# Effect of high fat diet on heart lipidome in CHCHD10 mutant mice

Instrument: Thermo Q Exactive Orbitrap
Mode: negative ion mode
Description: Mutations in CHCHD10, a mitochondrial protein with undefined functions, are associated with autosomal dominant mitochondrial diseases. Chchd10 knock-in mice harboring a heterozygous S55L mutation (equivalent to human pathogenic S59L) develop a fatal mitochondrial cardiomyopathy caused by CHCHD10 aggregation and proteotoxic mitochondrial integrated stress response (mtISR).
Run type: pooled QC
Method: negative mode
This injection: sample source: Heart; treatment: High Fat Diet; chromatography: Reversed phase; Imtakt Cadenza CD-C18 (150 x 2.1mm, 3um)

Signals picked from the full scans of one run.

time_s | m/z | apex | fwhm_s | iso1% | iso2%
1293 | 932.7747 | 9.7e4 | 8 | 84 | -
1293 | 842.5721 | 8.9e4 | 7 | - | -
1294 | 644.5952 | 2.0e5 | 10 | 55 | -
1294 | 1000.7351 | 1.4e5 | 8 | 84 | -
1294 | 755.4068 | 1.2e5 | 6 | - | -
1294 | 836.6175 | 1.0e5 | 11 | 68 | -
1294 | 1217.7972 | 2.3e5 | 23 | 77 | 33
1294 | 786.6020 | 1.2e5 | 10 | 60 | -
1295 | 841.5694 | 2.0e5 | 7 | - | -
1295 | 670.5993 | 1.3e5 | 12 | 47 | -
1296 | 824.5798 | 3.1e5 | 9 | 49 | -
1296 | 1026.7526 | 1.8e5 | 9 | 79 | -
1296 | 1467.9817 | 9.9e4 | 45 | - | -
1296 | 879.6451 | 8.8e4 | 5 | - | -
1297 | 888.6703 | 6.1e5 | 11 | 59 | 17
1297 | 885.7067 | 4.6e5 | 8 | 64 | 17
1297 | 863.6584 | 3.2e5 | 9 | 44 | -
1297 | 938.6857 | 2.4e5 | 9 | 69 | -
1297 | 874.5945 | 1.2e5 | 5 | - | -
1297 | 815.5528 | 1.2e5 | 7 | - | -
1297 | 956.6587 | 8.5e4 | 9 | - | -
1297 | 798.5637 | 2.5e5 | 7 | 40 | -
1297 | 622.5782 | 1.8e5 | 8 | 44 | -
1297 | 763.5069 | 9.6e4 | 10 | - | -
1298 | 1033.7474 | 3.6e5 | 15 | 84 | 28
1298 | 848.6948 | 2.1e5 | 7 | - | -
1299 | 618.5800 | 4.8e5 | 9 | 40 | 6
1299 | 720.3707 | 1.4e5 | 8 | 42 | -
1299 | 780.5707 | 1.1e5 | 6 | - | -
1299 | 818.6275 | 1.0e5 | 10 | - | -
1301 | 874.6993 | 5.4e5 | 8 | 51 | -
1301 | 805.6694 | 1.2e5 | 9 | 68 | -
1301 | 910.6614 | 9.1e4 | 7 | - | -
1302 | 1007.7322 | 9.3e5 | 9 | 56 | 26
1302 | 872.6389 | 4.9e5 | 13 | 51 | -
1302 | 911.6602 | 2.2e5 | 10 | - | -
1302 | 1000.7715 | 1.5e5 | 10 | 80 | -
1302 | 891.6855 | 1.1e5 | 11 | - | -
1302 | 875.6373 | 9.3e4 | 5 | - | -
1302 | 749.5880 | 8.8e5 | 8 | 63 | 18
1302 | 842.6730 | 7.9e5 | 9 | 53 | 17
1302 | 918.6540 | 2.1e5 | 12 | 73 | 38
1302 | 989.6498 | 1.9e5 | 8 | 56 | -
1302 | 214.9254 | 1.0e5 | 10 | - | -
1302 | 799.6638 | 7.8e5 | 9 | 53 | 15
1302 | 944.6677 | 7.3e5 | 11 | 51 | 15
1302 | 973.6697 | 2.1e5 | 11 | 80 | 42
1302 | 686.5770 | 1.2e5 | 8 | 32 | -
1302 | 1076.7719 | 1.1e5 | 7 | 58 | -
1302 | 1046.6287 | 1.0e5 | 11 | - | -
1302 | 1004.6180 | 8.4e4 | 11 | 82 | -
1303 | 912.6662 | 1.1e5 | 10 | - | -
1303 | 1011.6387 | 1.0e5 | 11 | - | -
1303 | 885.5507 | 2.3e5 | 2 | - | -
1303 | 1544.3830 | 1.7e5 | 6 | 103 | 79
1303 | 874.6329 | 1.2e5 | 6 | - | -
1303 | 762.5085 | 1.1e5 | 12 | - | -
1304 | 852.6633 | 2.7e5 | 11 | 38 | -
1304 | 943.6514 | 2.4e5 | 11 | - | -
1305 | 995.6663 | 6.0e5 | 11 | 61 | 17
1305 | 1012.6562 | 2.5e5 | 13 | 56 | -
1305 | 1063.6557 | 1.5e5 | 12 | - | -
1305 | 1543.3841 | 9.5e4 | 6 | - | -
1305 | 1080.6414 | 8.4e4 | 12 | 50 | -
1305 | 782.6070 | 5.8e5 | 13 | 46 | -
1305 | 917.6501 | 4.1e5 | 12 | - | -
1305 | 934.6397 | 1.7e5 | 13 | - | -
1306 | 914.6873 | 4.2e5 | 9 | 67 | 21
1306 | 1052.7691 | 3.3e5 | 9 | 74 | -
1306 | 961.6583 | 2.7e5 | 12 | 47 | 15
1306 | 985.6363 | 1.2e5 | 12 | 72 | 47
1306 | 1002.7506 | 9.9e4 | 9 | 74 | -
1306 | 1463.9593 | 9.1e4 | 11 | 89 | -
1306 | 826.5942 | 8.3e4 | 14 | 65 | -
1307 | 935.6440 | 1.0e5 | 12 | 90 | 35
1308 | 872.6840 | 3.1e5 | 8 | 43 | -
1308 | 832.6083 | 2.1e5 | 15 | 74 | -
1308 | 830.5920 | 1.8e5 | 53 | 57 | -
1308 | 775.5486 | 1.8e5 | 3 | - | -
1308 | 750.5454 | 1.0e5 | 14 | - | -
1308 | 793.5588 | 9.0e4 | 9 | - | -
1309 | 1057.7484 | 3.2e5 | 8 | 73 | -
1310 | 700.6021 | 3.5e5 | 8 | - | -
1310 | 778.6181 | 1.0e5 | 7 | 43 | -
1312 | 885.5512 | 2.3e5 | 3 | 46 | 18
1312 | 827.6381 | 1.0e5 | 7 | - | -
1312 | 824.6098 | 9.5e4 | 7 | - | -
1312 | 640.5892 | 7.2e5 | 8 | 43 | 9
1312 | 657.5801 | 4.1e5 | 6 | 40 | 10
1312 | 784.6226 | 2.2e5 | 13 | 42 | 15
1312 | 765.6255 | 1.6e5 | 9 | 56 | -
1313 | 701.6054 | 8.1e5 | 11 | 45 | -
1314 | 850.6332 | 4.4e5 | 7 | 52 | 16
1314 | 771.6394 | 2.2e5 | 8 | 50 | -
1314 | 752.6040 | 8.5e4 | 10 | 46 | 40
1314 | 800.6187 | 4.6e5 | 9 | 57 | 17
1314 | 630.5633 | 1.2e5 | 7 | - | -
1315 | 703.6097 | 9.4e4 | 12 | - | -
1315 | 721.6110 | 1.5e5 | 8 | 49 | -
1315 | 1083.7638 | 1.5e5 | 10 | 77 | -
1315 | 985.7467 | 1.2e5 | 8 | - | -
1316 | 766.5672 | 3.6e5 | 7 | 56 | 18
1316 | 674.5864 | 3.2e5 | 10 | 43 | 36
1316 | 798.5932 | 8.3e4 | 10 | - | -
1316 | 606.5815 | 2.0e5 | 8 | - | -
1316 | 791.6409 | 1.3e5 | 12 | 50 | -
1316 | 826.5614 | 1.1e5 | 3 | - | -
1317 | 704.6204 | 2.8e5 | 9 | 46 | -
1317 | 720.5764 | 3.4e5 | 8 | 47 | 15
1318 | 607.5841 | 1.2e5 | 5 | - | -
1318 | 1030.7764 | 9.5e4 | 8 | - | -
1321 | 792.5832 | 3.0e5 | 7 | 61 | 24
1321 | 632.5966 | 1.6e5 | 6 | 42 | -
1321 | 879.6992 | 9.0e4 | 7 | 39 | -
1321 | 873.6776 | 5.6e5 | 7 | 61 | 26
1321 | 846.6573 | 4.9e5 | 7 | 50 | 41
1321 | 862.7098 | 4.2e5 | 9 | 27 | -
1321 | 746.5927 | 2.8e5 | 7 | 55 | 18
1321 | 890.6978 | 2.4e5 | 9 | 52 | -
1321 | 924.6755 | 2.3e5 | 6 | 56 | -
1321 | 826.6342 | 1.9e5 | 7 | - | -
1321 | 941.6985 | 1.5e5 | 8 | 60 | -
1322 | 627.5606 | 8.5e5 | 10 | 39 | 27
1322 | 751.5678 | 3.0e5 | 6 | 57 | 18
1322 | 705.5767 | 1.9e5 | 5 | 45 | -
1322 | 377.2727 | 1.1e5 | 59 | - | -
1323 | 1592.9683 | 1.7e5 | 9 | - | -
1324 | 1593.9708 | 8.8e4 | 10 | 41 | -
1324 | 1149.7956 | 1.1e5 | 12 | 79 | 34
1325 | 1591.9645 | 1.5e5 | 9 | - | -
1325 | 1094.7257 | 2.1e5 | 9 | 65 | 23
1326 | 983.7332 | 3.2e5 | 7 | 71 | -
1326 | 848.6783 | 2.4e5 | 7 | - | -
1326 | 1077.7350 | 2.3e5 | 7 | 72 | -
1326 | 630.5629 | 1.9e5 | 10 | 31 | 22
1326 | 1123.7803 | 1.8e5 | 7 | 60 | 35
1326 | 1059.7639 | 1.7e5 | 15 | 68 | -
1326 | 986.7584 | 9.3e4 | 7 | 59 | -
1326 | 754.6570 | 8.7e4 | 13 | - | -
1327 | 410.1619 | 8.2e4 | 28 | - | -
1328 | 1028.7693 | 8.3e5 | 7 | 68 | -
1328 | 634.8815 | 4.3e5 | 20 | 40 | 31
1328 | 1054.7855 | 3.9e5 | 7 | 72 | 27
1328 | 797.3836 | 3.9e5 | 5 | 42 | -
1328 | 297.1528 | 3.4e5 | 38 | - | -
1328 | 602.8918 | 2.0e5 | 20 | 52 | 37
1328 | 633.8856 | 2.0e5 | 19 | - | -
1328 | 1391.9014 | 1.6e5 | 12 | 81 | -
1328 | 601.8960 | 1.1e5 | 15 | - | -
1328 | 600.8964 | 1.0e5 | 14 | - | -
1328 | 1193.7974 | 1.0e5 | 11 | 78 | -
1329 | 339.1997 | 7.0e5 | 49 | - | -
1329 | 265.1478 | 2.0e5 | 21 | - | -
1329 | 632.8867 | 1.9e5 | 12 | - | -
1329 | 782.3887 | 9.5e4 | 6 | 48 | 81
1329 | 746.5142 | 9.0e4 | 35 | - | -
1330 | 254.0645 | 9.1e4 | 15 | - | -
1330 | 807.4580 | 8.7e4 | 4 | 51 | 101
1330 | 814.6310 | 8.4e4 | 7 | 42 | -
1331 | 646.6110 | 4.7e5 | 11 | 41 | 13
1331 | 958.7897 | 2.1e5 | 11 | 80 | -
1331 | 833.6998 | 1.8e5 | 8 | 56 | -
1331 | 771.4801 | 1.7e5 | 8 | 49 | 74
1331 | 1103.7518 | 9.5e4 | 10 | 75 | -
1331 | 1120.7421 | 9.3e4 | 9 | 66 | -
1332 | 715.6203 | 4.2e5 | 6 | 40 | 9
1332 | 986.8203 | 1.1e5 | 6 | - | -
1332 | 821.4971 | 8.8e4 | 6 | - | -
1333 | 806.5976 | 5.6e5 | 12 | 58 | 25
1333 | 890.6858 | 4.0e5 | 9 | - | -
1333 | 688.6024 | 2.2e5 | 7 | 34 | -
1333 | 972.8057 | 1.5e5 | 10 | 77 | -
1333 | 745.6313 | 1.2e5 | 11 | 44 | -
1333 | 1515.9288 | 1.2e5 | 7 | 109 | -
1333 | 834.6390 | 9.4e4 | 8 | - | -
1333 | 824.4964 | 8.7e4 | 11 | 61 | -
1333 | 698.6304 | 4.9e5 | 9 | 52 | 17
1333 | 784.6225 | 4.4e5 | 9 | 49 | -
1333 | 783.4373 | 9.9e4 | 5 | - | -
1333 | 654.6042 | 9.6e4 | 5 | - | -
1333 | 1304.1946 | 9.4e4 | 6 | - | -
1333 | 822.4959 | 8.9e4 | 8 | - | -
1334 | 1493.9476 | 7.4e5 | 11 | 96 | -
1334 | 1568.9624 | 1.5e5 | 15 | - | -
1334 | 728.6413 | 9.5e4 | 8 | - | -
1334 | 746.4666 | 8.3e4 | 5 | 74 | -
1335 | 1367.9016 | 5.1e5 | 8 | 76 | 31
1335 | 760.6082 | 4.3e5 | 13 | - | -
1335 | 891.6893 | 2.7e5 | 9 | 35 | -
1335 | 960.8048 | 2.4e5 | 7 | 59 | -
1335 | 798.4798 | 1.6e5 | 7 | 59 | 45
1335 | 667.5487 | 1.6e5 | 7 | - | -
1335 | 1278.1814 | 1.3e5 | 4 | 71 | -
1335 | 745.4634 | 1.1e5 | 7 | - | -
1335 | 667.0541 | 1.0e5 | 7 | - | -
1335 | 781.4400 | 9.4e4 | 6 | - | -
1335 | 761.5268 | 8.8e4 | 8 | - | -
1335 | 758.6066 | 3.7e5 | 7 | 44 | -
1335 | 916.7013 | 3.4e5 | 9 | 61 | 19
1335 | 796.4799 | 1.2e5 | 6 | - | -
